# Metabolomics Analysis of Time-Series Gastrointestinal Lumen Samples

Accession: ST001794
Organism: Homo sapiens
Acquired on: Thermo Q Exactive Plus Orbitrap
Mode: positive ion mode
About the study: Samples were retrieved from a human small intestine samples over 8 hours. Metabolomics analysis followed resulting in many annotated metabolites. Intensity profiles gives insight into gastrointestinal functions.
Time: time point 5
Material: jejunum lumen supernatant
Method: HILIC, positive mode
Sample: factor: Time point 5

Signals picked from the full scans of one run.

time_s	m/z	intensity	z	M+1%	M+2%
136	259.1480	3.1e5	-	-	-
136	89.0599	2.2e5	-	-	-
136	379.2503	1.9e5	-	-	-
137	378.2496	3.2e5	-	-	-
137	60.0447	9.1e5	-	-	-
138	101.0793	6.0e5	-	-	-
138	214.0344	5.7e5	-	-	-
138	214.1501	4.2e5	-	-	-
138	496.1824	2.8e5	-	-	-
138	245.0663	1.1e6	1	15	-
138	290.1242	8.7e5	1	13	-
138	383.4004	7.6e5	1	27	-
138	524.2139	3.2e5	-	-	-
138	134.0815	2.9e5	-	-	-
139	74.0966	1.9e6	-	-	-
139	235.1809	2.2e5	-	-	-
139	369.3848	7.3e5	1	26	-
140	213.2280	1.9e5	-	-	-
140	146.0816	1.8e5	-	-	-
140	88.1123	8.6e5	-	-	-
140	86.0602	3.7e5	-	-	-
141	310.1868	3.7e5	-	-	-
141	479.3856	2.8e5	-	-	-
141	123.0477	7.8e5	-	-	-
141	394.2445	3.6e5	1	22	-
141	105.0371	2.3e5	-	-	-
141	422.2758	7.4e5	1	26	-
141	434.3274	2.3e5	1	32	-
141	416.3169	2.2e5	1	15	-
142	158.1907	4.3e5	-	-	-
142	287.1109	4.2e5	1	18	-
142	99.0919	1.9e5	-	-	-
142	229.1186	2.0e5	-	-	-
143	88.1123	8.6e5	-	-	-
143	183.0655	3.0e5	-	-	-
143	184.0610	2.9e5	-	-	-
144	118.0655	2.4e6	-	-	-
144	77.0388	1.6e6	1	7	-
144	396.1121	3.4e5	-	-	-
144	350.1260	4.2e5	1	17	-
144	432.3886	2.4e5	-	-	-
144	96.0446	1.8e5	-	-	-
145	61.0400	4.1e5	-	-	-
145	160.0971	3.2e5	-	-	-
145	180.1023	6.0e5	1	5	-
145	77.0387	1.7e6	-	-	-
145	135.1019	7.6e5	-	-	-
146	214.0341	5.9e5	1	11	-
146	102.1280	1.3e6	-	-	-
146	101.0792	6.0e5	-	-	-
147	146.9806	1.5e6	-	-	-
147	431.3852	8.9e5	-	-	-
147	61.0399	5.9e5	-	-	-
147	214.1438	3.2e5	-	-	-
147	393.1524	2.7e5	1	23	-
147	116.0708	1.8e5	-	-	-
147	74.0965	1.9e6	-	-	-
147	102.1279	1.2e6	-	-	-
148	420.2600	8.8e5	1	23	-
148	142.0040	1.9e5	-	-	-
148	60.0447	8.9e5	-	-	-
148	392.2287	7.0e5	1	22	-
148	213.1489	2.9e5	-	-	-
149	118.0655	2.5e6	-	-	-
149	397.1841	3.2e5	1	21	-
149	102.1279	1.3e6	-	-	-
150	74.0965	1.9e6	-	-	-
150	101.0792	5.6e5	-	-	-
150	214.1499	3.8e5	-	-	-
150	214.0710	2.0e5	-	-	-
151	77.0387	2.0e6	1	6	-
151	74.0966	1.9e6	-	-	-
151	214.1470	6.8e5	-	-	-
151	430.3900	5.1e5	-	-	-
151	101.0794	6.3e5	-	-	-
152	214.0314	5.4e5	-	-	-
152	188.1075	4.2e5	-	-	-
152	60.0447	8.1e5	-	-	-
152	428.3744	2.3e5	1	30	-
153	61.0400	4.9e5	-	-	-
153	214.0351	4.8e5	-	-	-
153	418.2445	1.9e5	1	16	-
153	102.1280	1.3e6	1	9	-
153	183.0656	5.4e5	-	-	-
153	486.2344	2.3e5	1	32	-
153	101.0793	5.8e5	-	-	-
153	434.3273	1.9e5	-	-	-
154	88.1123	8.7e5	-	-	-
155	463.1586	2.0e5	1	40	-
155	77.0387	1.7e6	-	-	-
155	214.1472	5.7e5	1	12	-
155	402.3587	5.2e5	1	23	-
155	142.0041	1.8e5	-	-	-
155	416.3169	1.8e5	-	-	-
156	61.0400	4.9e5	-	-	-
156	74.0966	1.9e6	-	-	-
156	102.1280	1.3e6	-	-	-
156	72.0809	2.0e5	-	-	-
157	214.0330	6.3e5	1	11	-
157	298.0976	9.7e5	1	15	-
158	214.1022	1.0e6	-	-	-
158	96.0445	5.2e5	-	-	-
158	237.0772	1.8e5	-	-	-
158	77.0386	1.9e6	1	7	-
158	146.9807	1.4e6	-	-	-
158	214.0710	2.4e5	-	-	-
158	163.1332	1.1e6	-	-	-
158	131.1625	2.4e5	-	-	-
159	373.2229	2.5e5	-	-	-
159	418.2809	1.9e5	-	-	-
159	74.0966	1.9e6	-	-	-
160	92.0371	2.5e5	-	-	-
160	60.0447	8.7e5	-	-	-
160	100.0775	1.9e5	-	-	-
160	131.1627	1.3e6	1	6	-
160	392.2289	3.2e5	-	-	-
160	142.1594	2.6e5	-	-	-
161	420.2601	2.9e5	1	31	-
161	102.1279	1.2e6	-	-	-
161	393.1893	1.9e5	-	-	-
162	209.1544	3.0e5	-	-	-
162	191.1433	2.7e5	1	10	-
163	102.1280	1.2e6	-	-	-
163	416.2651	3.9e5	1	22	-
163	371.2074	3.9e5	1	23	-
163	77.0388	1.6e6	-	-	-
163	214.1453	5.7e5	1	12	-
163	88.1123	9.2e5	-	-	-
164	570.3109	1.2e6	1	29	7
164	214.0311	5.7e5	-	-	-
164	88.1124	8.5e5	-	-	-
165	174.0917	4.4e5	1	16	-
165	102.1280	1.2e6	-	-	-
165	135.1019	7.8e5	1	9	-
165	306.1587	2.3e5	-	-	-
166	146.9807	1.6e6	-	-	-
166	198.1772	2.0e5	-	-	-
166	214.0343	5.2e5	-	-	-
167	385.3798	7.1e5	1	22	-
167	214.1508	2.9e5	-	-	-
167	74.0966	1.9e6	-	-	-
168	102.1280	1.3e6	-	-	-
168	214.1481	6.1e5	-	-	-
168	340.2602	1.9e5	-	-	-
169	214.0299	3.9e5	-	-	-
169	103.9557	8.1e5	-	-	-
169	176.1074	6.5e5	1	11	-
170	105.9540	3.5e5	-	-	-
170	77.0388	1.5e6	-	-	-
170	121.9664	6.2e5	-	-	-
170	123.9647	3.2e5	-	-	-
170	273.2542	1.9e5	-	-	-
171	74.0966	1.9e6	-	-	-
171	394.2445	8.8e5	1	17	-
171	371.1686	2.7e5	-	-	-
172	60.0447	8.4e5	-	-	-
172	61.0400	9.3e5	-	-	-
172	102.1280	1.3e6	-	-	-
172	88.1123	9.4e5	-	-	-
174	371.2073	2.2e5	1	16	-
174	74.0966	1.8e6	-	-	-
174	77.0388	1.8e6	1	8	-
174	214.1500	4.9e5	-	-	-
174	86.0602	2.7e5	-	-	-
175	191.1433	2.4e5	-	-	-
175	534.3471	7.8e5	-	-	-
175	339.3460	3.8e5	1	10	-
176	274.1227	2.0e6	1	11	-
176	214.1466	6.2e5	-	-	-
176	214.0358	3.8e5	-	-	-
176	62.0433	1.5e6	-	-	-
176	62.0369	9.3e5	-	-	-
176	150.0587	2.2e5	-	-	-
176	185.0814	2.6e5	-	-	-
176	102.0664	2.1e5	-	-	-
177	92.0371	3.1e5	-	-	-
177	535.3506	2.4e5	-	-	-
177	274.2748	6.3e5	1	19	-
178	102.1280	1.3e6	-	-	-
178	366.2131	6.3e5	-	-	-
179	449.1790	3.8e5	1	23	-
179	74.0966	1.8e6	-	-	-
179	247.1335	7.3e5	1	15	-
179	398.3751	3.3e5	-	-	-
179	394.2445	3.2e5	1	13	-
179	84.0639	3.2e5	-	-	-
179	444.2237	3.1e5	1	12	-
179	472.2551	2.9e5	-	-	-
179	265.1442	1.9e5	-	-	-
181	214.0304	5.1e5	-	-	-
182	570.3109	1.5e6	1	30	-
183	60.0447	8.4e5	1	9	-
184	74.0966	1.9e6	-	-	-
184	88.1123	8.9e5	-	-	-
184	207.1787	3.2e5	1	11	-
185	77.0388	1.7e6	1	7	-
185	102.1280	1.4e6	-	-	-
185	135.1019	7.4e5	1	9	-
185	95.0494	4.6e5	-	-	-
185	214.1500	4.3e5	-	-	-
